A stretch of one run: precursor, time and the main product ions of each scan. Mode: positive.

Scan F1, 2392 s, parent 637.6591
strong (>30%): 326.3251
medium (5-30%): 581.2664 312.2888 582.3564
weak (<5%): 619.4719 580.4048 525.3735

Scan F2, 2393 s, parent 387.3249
strong (>30%): 201.1097
medium (5-30%): 219.1361 173.0745 331.1555 369.3075 243.2465
weak (<5%): 370.3864 217.1931

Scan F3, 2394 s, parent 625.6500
strong (>30%): 313.3292 105.0696 312.3259 314.3325
medium (5-30%): 339.2882
weak (<5%): 91.0539 95.0851

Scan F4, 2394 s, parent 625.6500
strong (>30%): 313.3243 312.3758 314.2939
weak (<5%): 607.4296 339.2535

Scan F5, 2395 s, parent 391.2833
strong (>30%): 149.0299 279.1029
medium (5-30%): 113.1320 373.3979 167.0160 261.0591 71.1039 335.1902 363.2524
weak (<5%): 307.2585 123.0669 279.7819

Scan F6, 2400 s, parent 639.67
strong (>30%): 583.4167 621.6096 327.3183
medium (5-30%): 584.4363 622.6340 328.3696 579.5424 581.5222 565.5771 582.6154 604.5397 527.6174 411.4744 523.5311 355.2065 576.5724 563.5480 471.5033

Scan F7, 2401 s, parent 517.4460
strong (>30%): 406.3271 517.4464 363.3229
medium (5-30%): 405.3207 251.1978 364.3259 503.4247
weak (<5%): 502.4234 277.2133 446.4034 252.2013 389.3383 300.3257 445.4018

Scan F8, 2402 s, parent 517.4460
strong (>30%): 406.3629
medium (5-30%): 405.4884 500.4940 501.5087 363.3416 364.3448 503.4925 407.4182
weak (<5%): 251.2487 434.5211 473.3107 277.3211 300.2773 291.2127 389.3605

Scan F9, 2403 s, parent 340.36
strong (>30%): 284.3142 322.3331 323.3884
medium (5-30%): 280.3211 305.3425 304.3705 270.3343 282.3188 283.2906 109.1373 276.0300
weak (<5%): 209.1358 228.2176 303.3682 250.2250 277.3216 226.2713 265.2332

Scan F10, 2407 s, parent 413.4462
strong (>30%): 395.4504 396.4144
medium (5-30%): 357.4382 301.2780 353.3501 245.2968 312.7350 203.2191 367.3999 283.2686 325.3753 371.4295 287.3555 217.2230 368.4182 326.3694 339.3051 329.4040

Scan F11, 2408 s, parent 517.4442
strong (>30%): 405.3100
medium (5-30%): 363.3038 502.4377 499.4199
weak (<5%): 406.3258 445.4248 251.1547 461.2753

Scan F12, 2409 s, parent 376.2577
strong (>30%): 358.3508 320.1852 293.1886 359.2813
medium (5-30%): 319.3121 138.1453 341.2878 302.1850 124.0618 357.4050 123.1118 292.2787 209.1237 165.1993 109.1273
weak (<5%): 157.0223 250.2259 208.1257

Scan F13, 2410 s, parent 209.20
strong (>30%): 191.1128 149.0356 167.0665
weak (<5%): 151.0671 139.0629 135.1509

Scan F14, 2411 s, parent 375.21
strong (>30%): 375.2080 319.1457
weak (<5%): 263.0830 123.1167 109.1011 135.0807 151.0751 149.0957 151.1482

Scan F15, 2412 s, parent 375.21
strong (>30%): 319.1708
medium (5-30%): 357.3869 320.1735 358.2448 123.1478
weak (<5%): 109.1399 165.2094 302.1343 263.0999 137.1005 293.2819 151.1484 149.1716 207.2505 189.2077 135.1153 291.3055 163.1573

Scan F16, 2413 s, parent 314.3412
strong (>30%): 296.3485
medium (5-30%): 297.1167

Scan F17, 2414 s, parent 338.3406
strong (>30%): 321.3449 303.3275
medium (5-30%): 254.2958 268.3181 240.2390
weak (<5%): 198.2116 282.3270 212.1326 226.2062 184.2275 111.1117 321.9674 149.1302 163.1472 156.1301 191.2064 137.1693

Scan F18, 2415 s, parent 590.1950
strong (>30%): 572.5592 571.5607 573.4642 531.5021
medium (5-30%): 545.4670 530.4786 529.4795 532.4719 309.3063 554.5210 534.4072 558.5149 447.3801 305.3781 323.2242 543.6000 516.4347 418.3525

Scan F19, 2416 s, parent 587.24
strong (>30%): 570.0496
medium (5-30%): 250.2155 211.1994 342.0733 568.7137
weak (<5%): 529.5994 212.2269 551.6071 527.5550 340.0387 570.8428

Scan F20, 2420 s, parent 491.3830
strong (>30%): 473.4148
medium (5-30%): 433.4484 435.2697 431.2588 455.4983 472.5067 474.4181
weak (<5%): 151.1105 434.4086 445.4538 403.0590 379.2720 363.3303 365.3901 415.4976 165.1570 361.2209 391.4411

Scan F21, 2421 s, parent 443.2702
strong (>30%): 387.2422
medium (5-30%): 425.4044 388.2170
weak (<5%): 331.3023 426.4857 398.4612

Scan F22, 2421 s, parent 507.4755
strong (>30%): 489.4663 109.1010 123.1168 151.1481
medium (5-30%): 95.0852 97.1009 111.1166 137.1325 471.4562 163.1481 125.1324 111.0804 191.1795 139.1118 177.1638 140.1433 165.1638 149.1323

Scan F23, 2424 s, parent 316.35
strong (>30%): 297.3292 298.3615
medium (5-30%): 299.3176

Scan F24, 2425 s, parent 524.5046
strong (>30%): 506.4698 507.4588
medium (5-30%): 469.3426 489.4695 488.4958 466.4660 478.5042 465.4395 515.8917
weak (<5%): 490.3890 272.3309 508.1618 398.4774 268.2779 402.1412 492.4712 239.2411 468.5394

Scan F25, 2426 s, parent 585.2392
strong (>30%): 568.2668 211.1781
medium (5-30%): 567.4484 340.0588

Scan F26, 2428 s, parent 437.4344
strong (>30%): 419.4284 151.1199 109.0999 401.4248 193.1796 381.3226 123.0844 125.1216 137.1418 165.1819 111.0885 97.1078
medium (5-30%): 179.1431 95.0527 191.2064 139.1358 393.3932 207.2164

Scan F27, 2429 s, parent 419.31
strong (>30%): 275.1121 127.0946 401.4253
medium (5-30%): 149.0185 293.1515 261.0637 321.1802 289.2503 363.3375 113.1433 71.0864 141.1238 181.1099 402.2927
weak (<5%): 361.3928 307.2224 191.2063 279.3076

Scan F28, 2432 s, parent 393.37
strong (>30%): 376.2997 375.4129
medium (5-30%): 357.3746 123.1290 151.1360 165.1455 335.3779 109.0956 337.3203 309.3854 137.1611 149.1280 111.1156 281.2701
weak (<5%): 295.3657 225.1793 351.4343 193.2110

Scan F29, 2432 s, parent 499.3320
strong (>30%): 443.2709
medium (5-30%): 499.3332 387.2082

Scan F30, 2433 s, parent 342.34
strong (>30%): 311.2943
medium (5-30%): 296.3307
weak (<5%): 324.3620

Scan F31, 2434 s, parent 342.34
strong (>30%): 311.2798
medium (5-30%): 324.3668 325.2953 296.3633
weak (<5%): 76.0910

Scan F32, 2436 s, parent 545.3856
strong (>30%): 500.3563 527.4271 489.2666
medium (5-30%): 471.2393 499.5715 307.2279 528.5328 487.4561 509.5797 459.3052 485.4771 432.4793 415.2762
weak (<5%): 403.3270 443.3952 306.1793 433.4331 501.2824

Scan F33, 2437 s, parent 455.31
strong (>30%): 437.4051 399.3245 413.3791 438.4303
medium (5-30%): 315.1086 287.1176 245.1135 329.2937 216.1718 385.3298 217.0863 183.1646 239.2506 397.3305 269.2901 395.3601 211.2376 398.6543

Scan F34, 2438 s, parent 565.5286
strong (>30%): 547.4879 507.5343
medium (5-30%): 548.4799 519.5616 529.5368 509.4231 477.4390 505.4802 491.4245 309.0270
weak (<5%): 295.2252 379.1070 433.0547 347.3742 453.4856 520.5547 393.2041 243.2309

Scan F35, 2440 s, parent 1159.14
strong (>30%): 1130.0476 1141.7213 309.3633 1131.0421 1140.9388 897.8966 1056.0742
medium (5-30%): 283.0879 1121.0634 753.6894 997.9581 944.9611 1071.5756 1123.0922 615.4919 1126.9510 863.8853 722.5844

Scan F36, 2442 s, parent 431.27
strong (>30%): 375.2103
medium (5-30%): 314.3833 413.3688
weak (<5%): 141.1734

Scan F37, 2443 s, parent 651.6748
strong (>30%): 326.3416 549.2762 605.3383 493.2135 363.1722
medium (5-30%): 457.2508 539.2518 595.3190 401.1852 340.0050 95.0850 251.0442 307.1070 159.0797 391.7936 289.8766
weak (<5%): 624.8213 247.1500

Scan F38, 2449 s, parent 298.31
strong (>30%): 280.2928
medium (5-30%): 281.3054 243.2924 262.2581 157.0917 257.1765 167.1068 253.3046 161.0630 225.0681 255.1447 151.1977
weak (<5%): 238.0955 226.8390 284.2133 266.2550 123.1094 228.2494

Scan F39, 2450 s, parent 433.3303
strong (>30%): 289.1361 275.1160 141.1221 127.1159 85.1189
medium (5-30%): 307.2095 99.1118 293.1895 149.0550 415.4785
weak (<5%): 377.2368

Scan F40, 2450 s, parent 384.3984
strong (>30%): 366.3727 310.3105 323.3309
medium (5-30%): 324.3616 328.3577 342.3710
weak (<5%): 272.2952 354.3741 299.1652 154.1209 90.0548 256.2853 360.9082 149.8188

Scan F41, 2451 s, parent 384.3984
strong (>30%): 366.3573
medium (5-30%): 367.3691
weak (<5%): 342.3444 310.3117 328.2810

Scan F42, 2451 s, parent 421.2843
strong (>30%): 421.2850 350.1989 309.1600 308.1522
medium (5-30%): 251.0816 321.1596 136.0759
weak (<5%): 322.1636 376.2595 351.2062 403.2752 123.1168 239.0821

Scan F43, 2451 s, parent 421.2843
strong (>30%): 403.3532 350.1700 309.1579 376.2687
medium (5-30%): 308.1931 321.1609 351.3015 136.0312 322.1662 404.3376 123.1243 137.1572 385.3769 402.4089 363.3921 310.1776 319.1824 365.2582

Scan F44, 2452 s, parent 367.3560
strong (>30%): 349.3264
medium (5-30%): 311.2479 269.2432 255.1942 283.3134 331.3732 241.1650 297.2714 227.2269 213.1653 199.0846
weak (<5%): 123.1437 309.3100 111.0300 335.3715 307.2321 237.2526 191.1409

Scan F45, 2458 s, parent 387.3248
strong (>30%): 201.1432
medium (5-30%): 243.1866 369.2376 173.0965 331.2094 219.1751 370.3987 217.1657
weak (<5%): 149.1238 261.1634 352.3085 187.0931 275.2592 233.2177

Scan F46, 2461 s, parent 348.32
strong (>30%): 330.4008 331.2831
medium (5-30%): 312.3559 305.0301 232.1406 191.1730 290.3443 291.9965 213.1654 167.0835 246.2239 250.2590 125.0855 311.6662 235.1949 128.1425 274.3277 285.1590

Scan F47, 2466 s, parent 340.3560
strong (>30%): 284.3075 311.3212 322.3141
medium (5-30%): 296.3409 268.3133 304.3448 280.2967 294.2738
weak (<5%): 267.2013 111.1293 312.2346 305.3197 95.0491 224.2026 123.1335 214.2416 240.2255 325.1094

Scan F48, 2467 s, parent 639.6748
strong (>30%): 583.3444 621.4725 314.3567 584.3875
medium (5-30%): 326.2838 622.5630 581.5721 527.3016 579.6519 582.6934 475.2834 507.4609 579.0145 433.3705 327.2355 353.3029 604.6628 594.7210

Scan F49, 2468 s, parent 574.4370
strong (>30%): 556.5282 518.4083 555.6554 487.3484 557.4422
medium (5-30%): 462.4274 517.3929 476.2904 539.4626 461.3671 420.2617 529.4119 516.6102 490.4163 538.5452 537.5733 473.3027 415.3888

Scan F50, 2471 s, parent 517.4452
strong (>30%): 405.3416
medium (5-30%): 363.3511 502.5103
weak (<5%): 445.4686 406.1073

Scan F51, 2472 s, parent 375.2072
strong (>30%): 319.1294
medium (5-30%): 357.3867 320.1125
weak (<5%): 263.1308 356.7359 358.2986 109.1300

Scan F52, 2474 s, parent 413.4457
strong (>30%): 395.3525 366.4016 396.3893 301.2376
medium (5-30%): 367.4362 357.3683 353.4127 312.8946 287.3039 203.1859 245.2161 383.4599 189.1438 377.2317 129.1598 255.2246 355.4094 175.0192

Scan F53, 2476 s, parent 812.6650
strong (>30%): 326.3418 375.2083 431.2707
medium (5-30%): 487.3334 184.0734 319.1459
weak (<5%): 207.9983 627.5319

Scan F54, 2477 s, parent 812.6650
strong (>30%): 487.3535 326.3685
medium (5-30%): 431.2721 627.5923
weak (<5%): 375.2333 488.0371

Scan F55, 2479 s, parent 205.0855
strong (>30%): 205.0878 149.1327 135.1168 121.1014 149.0589 177.1249 109.1001

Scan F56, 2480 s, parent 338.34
strong (>30%): 321.3706 303.2981
medium (5-30%): 254.3040 320.3159 268.3160 226.2154 212.2656 282.3279
weak (<5%): 296.3577 125.1573 247.3051 207.1557 128.1610 219.2794

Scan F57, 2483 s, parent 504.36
strong (>30%): 448.2776
medium (5-30%): 487.3727 447.2330 486.5130 392.1978
weak (<5%): 199.2215 227.2675 485.7547 391.2290 350.3998 476.4832

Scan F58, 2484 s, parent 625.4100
strong (>30%): 607.5331 533.3677 517.4143
medium (5-30%): 515.3680 569.4659 339.2966 251.0585 411.4037 201.1216 503.5365 341.2676
weak (<5%): 608.6137 568.4690 269.3382 567.6177 513.4354 249.1381

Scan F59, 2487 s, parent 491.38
strong (>30%): 473.4336
medium (5-30%): 433.4128 431.3618 455.4163 474.3580 445.4482 435.3607 434.3664
weak (<5%): 417.3780 463.4787 264.2806 123.1509 165.2000 447.4633 472.5130 151.1762 378.3860 449.5332

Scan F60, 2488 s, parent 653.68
strong (>30%): 327.3383 328.3168 326.3138
medium (5-30%): 255.2197 283.3132 635.5378 227.2493
weak (<5%): 636.4944 607.4476 597.3632

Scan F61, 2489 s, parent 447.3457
strong (>30%): 289.0803 307.1769 141.1290 391.1862 429.4365 85.1103
medium (5-30%): 99.1315 389.3452 149.0420 140.1733 167.0347 411.4981 83.0733 335.4030 321.3060
weak (<5%): 305.3380 163.0903 430.3109

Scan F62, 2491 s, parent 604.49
strong (>30%): 604.4971 559.4296 586.5757 587.4075 549.3752 593.0306
medium (5-30%): 265.2575 546.4323 548.4703 530.4631 266.1900 558.4595 544.6063 568.4529 341.2909 492.7148 342.2516 311.2774

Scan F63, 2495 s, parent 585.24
strong (>30%): 568.2692 567.5627
medium (5-30%): 529.4778 211.1516 340.1368 566.5657 472.3708 528.5067 527.4907 445.5135 549.5825 550.5334
weak (<5%): 454.4227 538.5299 543.5726 525.5164 473.4777 419.3696

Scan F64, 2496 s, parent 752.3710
strong (>30%): 734.7211 665.5945 626.7034 184.0815 625.6818 694.5970
medium (5-30%): 707.4164 611.6558 717.7762 735.7110 708.5081 716.6002 692.7084 689.7528 227.1776 678.7690 651.6747 661.6111

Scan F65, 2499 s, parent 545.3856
strong (>30%): 527.4484 489.2437
medium (5-30%): 528.3464 307.2884 487.4865 403.2399 433.2314 485.2134 461.4931 459.3427 502.4741 509.5361 306.1413 501.5980 471.2764 510.4347 517.2630 503.5926

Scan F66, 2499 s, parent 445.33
strong (>30%): 132.1382 314.3416
medium (5-30%): 149.0233 193.0860 149.0596 377.3177 333.2761 427.3549
weak (<5%): 109.1010 389.1868 95.0854 123.1166 97.1009 139.1481 207.1006 105.0337 111.1166 137.1324

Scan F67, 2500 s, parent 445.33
strong (>30%): 307.1432 427.3586 139.0860 314.3357 132.0779 141.1005 289.1010 428.9349 287.0901
medium (5-30%): 305.1678 333.3492 389.2860 377.4397 149.0453 83.1116 189.1895 193.1374 277.2767

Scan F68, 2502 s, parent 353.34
strong (>30%): 335.3303 109.1011 95.0851 111.1165 97.1008 123.1166 285.2788
medium (5-30%): 317.3203 137.1325 151.1478 149.1328 303.3044 135.1170 191.1786 295.3000 163.1483 121.1013 321.3130

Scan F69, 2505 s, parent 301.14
strong (>30%): 283.2580 240.1284 189.2092 255.2763 217.1623 245.1482 227.2696
medium (5-30%): 173.0659 265.3037 183.0656 231.2018 243.1121 185.1539 140.1102 141.1833 203.1446 213.2532 241.1756

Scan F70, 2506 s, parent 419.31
strong (>30%): 275.0360 148.9790 401.3644 127.1005
medium (5-30%): 321.1593 261.1886 363.2574 293.1657 85.1188 289.1581 141.0661
weak (<5%): 279.2408 402.4317 151.0733 191.1799 307.1479 167.0397 361.4360

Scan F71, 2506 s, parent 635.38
strong (>30%): 401.1870 457.2499
medium (5-30%): 345.1246 579.3224 523.2603 429.2186 373.1563 635.3856
weak (<5%): 161.0961

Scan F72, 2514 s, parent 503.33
strong (>30%): 391.2029 447.2653
medium (5-30%): 363.1718 503.3265 364.3259 335.1399 363.3220 419.2345 307.1081

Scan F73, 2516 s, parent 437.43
strong (>30%): 419.3840 151.1112
medium (5-30%): 381.2862 401.4663 392.3756 393.4603 123.1514 377.3727 165.1937 137.0923 193.1981 420.4157 391.4199 95.0735 125.1080 309.2422 233.1970 191.1873

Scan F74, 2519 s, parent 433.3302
strong (>30%): 275.1181 289.0905 141.1460 127.1076
medium (5-30%): 149.0353 307.1721 293.1444 99.1117 415.4774
weak (<5%): 195.1275 375.4298 416.3255 321.2134

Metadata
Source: Homo sapiens
MS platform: LTQ Orbitrap Velos
Preparation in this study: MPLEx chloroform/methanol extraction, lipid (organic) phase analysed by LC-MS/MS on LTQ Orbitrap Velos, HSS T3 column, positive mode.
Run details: material: primary human microvascular endothelial cells; extract: MPLEx chloroform phase (lipids); method: lipidomics, positive mode, HSS T3 column, LTQ Orbitrap Velos; time: 48 h; treatment: icMERS-CoV infection
Project: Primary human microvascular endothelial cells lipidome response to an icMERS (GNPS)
